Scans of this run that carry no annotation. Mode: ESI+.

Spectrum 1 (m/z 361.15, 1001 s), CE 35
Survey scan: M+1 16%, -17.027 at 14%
# M/Z	Int. (%)
198.174	4
281.072	5
289.265	5
290.070	8
307.234	11
308.067	8
315.074	8
325.261	41
325.943	100
333.034	6
342.996	54
343.998	67
348.386	5
350.071	5

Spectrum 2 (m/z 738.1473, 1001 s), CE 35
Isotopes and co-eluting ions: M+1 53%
# M/Z	Int. (%)
395.993	46
413.777	15
438.257	49
456.128	100
467.896	9
481.389	7
486.177	7
517.381	14
522.985	10
557.984	30
566.807	4
576.010	34
647.584	7
648.438	10
678.386	25
679.282	20
710.475	34
716.929	41
720.141	39

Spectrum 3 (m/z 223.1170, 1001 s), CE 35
# M/Z	Int. (%)
96.994	5
156.150	4
158.924	5
162.982	11
176.998	38
181.087	4
186.955	27
193.020	5
195.096	8
204.947	100

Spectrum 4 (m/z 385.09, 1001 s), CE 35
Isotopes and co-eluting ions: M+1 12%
# M/Z	Int. (%)
259.076	7
265.096	4
277.056	31
295.080	52
307.024	8
325.047	55
336.895	4
349.043	38
366.973	100

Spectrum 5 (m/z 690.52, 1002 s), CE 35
# M/Z	Int. (%)
212.900	15
237.854	34
287.889	11
347.297	8
364.954	44
366.199	28
456.370	20
494.807	9
510.398	13
527.380	43
529.384	36
531.148	10
543.823	13
551.923	53
567.304	11
570.280	29
574.058	43
596.835	27
630.375	11
631.362	8
650.225	16
655.149	46
671.515	21
672.545	100

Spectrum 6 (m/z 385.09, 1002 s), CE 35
# M/Z	Int. (%)
258.956	9
264.995	6
276.988	23
294.921	64
300.827	8
307.017	12
309.861	12
324.971	55
331.087	5
336.844	5
348.996	40
367.130	100

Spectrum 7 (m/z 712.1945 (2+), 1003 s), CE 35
# M/Z	Int. (%)
288.939	8
370.114	12
541.088	100
631.645	7
738.961	20

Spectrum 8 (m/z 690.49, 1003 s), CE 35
# M/Z	Int. (%)
365.114	57
429.508	17
456.248	26
528.441	24
558.494	20
633.111	100

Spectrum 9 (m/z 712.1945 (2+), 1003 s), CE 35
# M/Z	Int. (%)
342.907	5
370.132	16
541.120	100
541.773	5
577.111	4
739.039	37

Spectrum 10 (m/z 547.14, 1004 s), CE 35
# M/Z	Int. (%)
203.953	5
247.095	4
349.159	15
367.066	56
385.067	40
421.054	8
426.949	7
438.916	10
456.683	8
469.136	14
487.085	24
511.060	23
528.492	7
529.224	100

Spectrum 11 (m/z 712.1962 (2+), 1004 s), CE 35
# M/Z	Int. (%)
370.070	14
540.571	30
541.217	100
604.394	4
644.155	7
657.945	4
739.021	31

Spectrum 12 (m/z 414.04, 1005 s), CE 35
# M/Z	Int. (%)
294.062	10
323.914	100
354.036	5
378.289	7
384.194	4
395.954	18

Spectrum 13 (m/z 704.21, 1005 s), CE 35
# M/Z	Int. (%)
362.126	18
533.146	100

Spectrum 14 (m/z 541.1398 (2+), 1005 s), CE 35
# M/Z	Int. (%)
289.162	13
324.928	10
361.097	5
370.099	93
397.012	6
451.216	14
517.049	5
577.003	20
619.022	5
678.982	4
738.420	6
739.062	100

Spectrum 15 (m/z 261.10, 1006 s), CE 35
# M/Z	Int. (%)
123.024	4
163.071	5
183.195	4
195.020	6
200.216	10
215.092	21
217.065	4
219.165	10
225.085	18
231.237	4
233.163	16
242.983	100

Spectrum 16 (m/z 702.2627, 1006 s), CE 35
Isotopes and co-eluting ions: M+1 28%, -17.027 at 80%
# M/Z	Int. (%)
228.266	40
300.912	18
309.344	20
461.381	51
525.695	100
553.257	54
566.662	21
641.163	55
666.623	22
684.006	18
685.180	47

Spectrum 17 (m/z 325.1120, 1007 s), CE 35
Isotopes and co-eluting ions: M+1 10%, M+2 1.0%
# M/Z	Int. (%)
162.978	4
213.161	5
268.241	25
269.215	100
270.182	27
272.173	5
289.959	30
308.254	19

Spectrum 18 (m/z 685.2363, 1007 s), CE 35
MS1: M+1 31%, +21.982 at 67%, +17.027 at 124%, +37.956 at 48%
# M/Z	Int. (%)
324.905	27
326.045	16
437.398	13
450.416	56
468.397	34
486.268	7
503.281	13
504.531	32
513.908	100
594.926	65
604.241	48
648.586	48
661.728	55
666.790	43
667.630	71

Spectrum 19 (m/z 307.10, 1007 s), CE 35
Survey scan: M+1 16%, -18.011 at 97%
# M/Z	Int. (%)
144.864	8
162.972	7
198.934	7
229.014	7
241.013	8
242.877	9
246.984	7
253.014	6
258.956	10
261.132	10
271.089	36
279.045	6
288.932	100

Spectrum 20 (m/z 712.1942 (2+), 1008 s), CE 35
# M/Z	Int. (%)
369.482	5
370.242	9
541.093	100
739.073	30

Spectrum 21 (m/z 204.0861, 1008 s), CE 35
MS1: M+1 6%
# M/Z	Int. (%)
83.947	8
95.948	17
113.968	65
125.956	44
127.000	9
137.969	27
143.932	48
144.987	21
149.965	8
156.053	28
162.046	7
167.996	100
185.974	59
187.020	8

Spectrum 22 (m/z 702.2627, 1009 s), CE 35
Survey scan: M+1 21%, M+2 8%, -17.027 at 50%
# M/Z	Int. (%)
324.248	47
414.276	24
498.482	82
603.822	100
604.785	52

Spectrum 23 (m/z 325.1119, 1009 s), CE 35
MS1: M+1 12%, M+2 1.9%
# M/Z	Int. (%)
213.242	5
236.137	5
268.186	30
269.246	100
270.169	25
272.040	7
290.145	26
308.141	18

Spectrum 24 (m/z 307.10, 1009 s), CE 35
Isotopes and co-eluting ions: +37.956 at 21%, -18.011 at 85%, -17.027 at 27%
# M/Z	Int. (%)
127.038	5
144.974	7
199.077	7
228.964	13
240.913	10
243.059	9
246.996	10
253.055	7
258.966	6
261.121	17
271.079	36
278.966	12
289.211	100

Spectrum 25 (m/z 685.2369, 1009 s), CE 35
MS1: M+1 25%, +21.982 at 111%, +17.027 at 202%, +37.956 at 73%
# M/Z	Int. (%)
324.873	15
326.329	4
343.001	20
352.346	18
356.012	8
361.151	15
429.257	5
468.264	7
471.272	13
486.990	23
504.666	19
513.861	8
565.358	4
649.239	16
666.635	100
668.581	17

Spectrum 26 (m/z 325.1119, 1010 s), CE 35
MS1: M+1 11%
# M/Z	Int. (%)
126.983	5
135.023	4
144.884	12
162.999	21
216.880	5
229.025	6
240.952	8
246.988	6
252.908	7
258.296	6
259.011	19
268.147	71
269.182	22
271.053	34
289.032	100
307.059	41

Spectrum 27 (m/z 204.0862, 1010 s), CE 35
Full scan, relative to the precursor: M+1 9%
# M/Z	Int. (%)
83.892	5
95.915	15
113.947	69
125.968	42
126.991	8
137.992	24
143.996	52
144.978	14
149.977	11
155.997	24
162.107	4
167.958	100
185.998	56
187.089	9

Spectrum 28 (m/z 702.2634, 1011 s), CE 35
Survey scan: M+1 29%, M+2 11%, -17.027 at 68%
# M/Z	Int. (%)
684.441	28
685.600	100

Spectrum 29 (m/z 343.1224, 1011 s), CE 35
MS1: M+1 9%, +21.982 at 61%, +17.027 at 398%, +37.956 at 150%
# M/Z	Int. (%)
162.907	5
253.006	6
281.847	5
289.015	9
296.962	4
301.020	11
307.171	21
324.975	100
326.012	5

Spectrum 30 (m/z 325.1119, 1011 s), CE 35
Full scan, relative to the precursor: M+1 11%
# M/Z	Int. (%)
163.878	5
269.212	100
270.274	11
272.112	13
289.986	31
308.190	21

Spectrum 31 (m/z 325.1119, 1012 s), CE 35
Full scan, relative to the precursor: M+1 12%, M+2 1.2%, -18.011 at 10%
# M/Z	Int. (%)
126.917	5
144.923	9
162.932	17
229.028	8
240.817	7
252.883	8
258.273	5
258.883	15
268.175	34
269.201	13
270.947	25
288.884	100
307.100	25

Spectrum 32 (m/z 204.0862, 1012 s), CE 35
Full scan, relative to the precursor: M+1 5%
# M/Z	Int. (%)
83.946	4
113.997	62
125.966	36
126.902	8
137.930	28
143.952	61
144.947	16
150.003	10
155.990	22
162.042	5
167.935	100
185.990	53
187.090	7

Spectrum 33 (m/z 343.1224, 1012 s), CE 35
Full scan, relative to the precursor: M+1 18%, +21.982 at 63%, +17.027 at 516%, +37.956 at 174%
# M/Z	Int. (%)
269.154	4
271.043	5
283.186	6
297.133	5
307.169	9
324.004	6
325.016	100
326.013	4

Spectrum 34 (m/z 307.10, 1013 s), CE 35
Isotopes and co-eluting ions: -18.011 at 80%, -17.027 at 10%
# M/Z	Int. (%)
144.964	4
162.929	5
199.072	6
229.029	7
240.951	6
242.930	11
247.078	6
253.089	5
258.997	4
261.027	17
270.993	27
278.949	10
289.015	100

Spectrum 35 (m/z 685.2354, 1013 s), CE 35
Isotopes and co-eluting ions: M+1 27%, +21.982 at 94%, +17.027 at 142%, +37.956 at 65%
# M/Z	Int. (%)
312.344	32
324.856	24
342.294	100
343.142	16
351.090	21
437.509	62
442.200	95
514.298	86
648.829	29

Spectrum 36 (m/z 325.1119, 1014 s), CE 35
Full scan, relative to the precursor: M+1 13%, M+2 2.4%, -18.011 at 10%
# M/Z	Int. (%)
127.016	8
144.909	11
162.887	17
229.035	6
240.986	8
246.993	4
252.953	6
258.812	15
268.161	89
269.158	25
271.037	24
288.862	100
307.159	24

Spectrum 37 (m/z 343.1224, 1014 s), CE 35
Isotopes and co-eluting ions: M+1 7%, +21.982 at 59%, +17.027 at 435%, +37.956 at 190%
# M/Z	Int. (%)
162.814	14
251.239	4
288.981	14
297.100	5
307.118	8
315.371	8
325.131	100
326.148	11

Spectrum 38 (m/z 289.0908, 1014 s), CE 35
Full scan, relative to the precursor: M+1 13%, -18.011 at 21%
# M/Z	Int. (%)
126.977	14
144.932	15
162.874	7
198.979	10
208.027	21
211.062	5
225.081	4
229.125	5
235.004	5
243.088	13
253.113	26
260.942	6
271.100	100
280.051	62

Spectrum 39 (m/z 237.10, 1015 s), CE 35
# M/Z	Int. (%)
177.123	8
183.053	7
190.976	21
195.136	8
200.909	23
207.001	7
209.031	5
219.022	100

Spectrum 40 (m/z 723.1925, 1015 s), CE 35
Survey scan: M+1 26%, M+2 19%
# M/Z	Int. (%)
302.909	14
376.343	23
381.114	72
572.550	17
601.016	17
704.602	26
705.243	53
706.443	100

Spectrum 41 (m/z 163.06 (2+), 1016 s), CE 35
# M/Z	Int. (%)
84.890	4
96.975	6
102.888	9
114.877	11
116.949	93
126.907	12
134.928	36
144.930	100

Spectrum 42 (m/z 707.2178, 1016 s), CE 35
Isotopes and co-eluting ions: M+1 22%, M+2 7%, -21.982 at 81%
# M/Z	Int. (%)
362.288	4
365.290	100

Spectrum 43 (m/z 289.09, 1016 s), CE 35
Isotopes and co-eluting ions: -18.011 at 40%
# M/Z	Int. (%)
126.998	10
145.008	12
162.868	5
169.048	4
199.035	9
208.105	16
210.978	4
223.005	9
229.155	8
241.131	6
243.069	15
253.159	18
258.969	4
261.243	8
271.050	100
280.036	37

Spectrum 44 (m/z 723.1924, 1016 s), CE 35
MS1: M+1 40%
# M/Z	Int. (%)
388.270	12
506.062	62
552.272	64
560.987	100
603.175	25
663.232	30
705.489	49

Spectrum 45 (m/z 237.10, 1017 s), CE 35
# M/Z	Int. (%)
163.001	7
175.096	5
177.115	9
191.043	17
193.098	8
195.105	13
200.993	14
207.135	7
209.075	11
219.095	100

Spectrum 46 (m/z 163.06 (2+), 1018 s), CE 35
# M/Z	Int. (%)
96.872	5
98.994	4
102.769	7
114.882	9
116.977	92
126.918	13
134.829	34
144.843	100

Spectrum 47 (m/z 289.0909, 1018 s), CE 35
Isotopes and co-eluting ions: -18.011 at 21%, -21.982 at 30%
# M/Z	Int. (%)
126.901	11
144.958	9
162.898	11
198.860	14
207.832	16
216.990	5
222.962	8
225.034	8
229.083	6
243.116	12
253.155	26
261.101	8
271.141	100
280.017	55

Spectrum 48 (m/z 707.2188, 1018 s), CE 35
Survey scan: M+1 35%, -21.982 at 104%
# M/Z	Int. (%)
365.221	100

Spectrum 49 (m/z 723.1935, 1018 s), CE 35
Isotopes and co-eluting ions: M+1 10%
# M/Z	Int. (%)
373.044	34
381.154	44
385.193	61
447.148	38
470.697	46
669.464	78
706.196	100

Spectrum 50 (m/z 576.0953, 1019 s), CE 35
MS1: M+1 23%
# M/Z	Int. (%)
276.014	8
294.155	7
305.057	7
306.031	11
336.190	5
396.086	43
412.139	5
414.074	46
438.255	5
454.891	10
456.206	75
467.289	4
484.040	4
486.180	100
516.132	5
539.938	12
557.278	15
558.045	52
566.938	9

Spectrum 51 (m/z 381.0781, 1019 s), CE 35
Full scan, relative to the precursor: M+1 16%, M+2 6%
# M/Z	Int. (%)
163.076	13
167.055	11
179.159	26
195.039	9
200.835	83
219.059	88
227.128	6
265.184	8
267.086	13
272.789	8
281.090	11
284.214	34
289.162	13
291.163	47
309.218	8
315.221	54
320.774	37
323.369	8
327.351	26
335.271	38
336.194	7
339.407	17
345.029	37
352.903	12
362.250	41
363.147	100
370.776	27
372.013	13

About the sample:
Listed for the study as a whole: food metagenome, blank sample
MS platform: LTQ-FT (Thermo Fisher Scientific)
Sample: organism: food metagenome; food: Lactic acid bacteria beverages
Dataset: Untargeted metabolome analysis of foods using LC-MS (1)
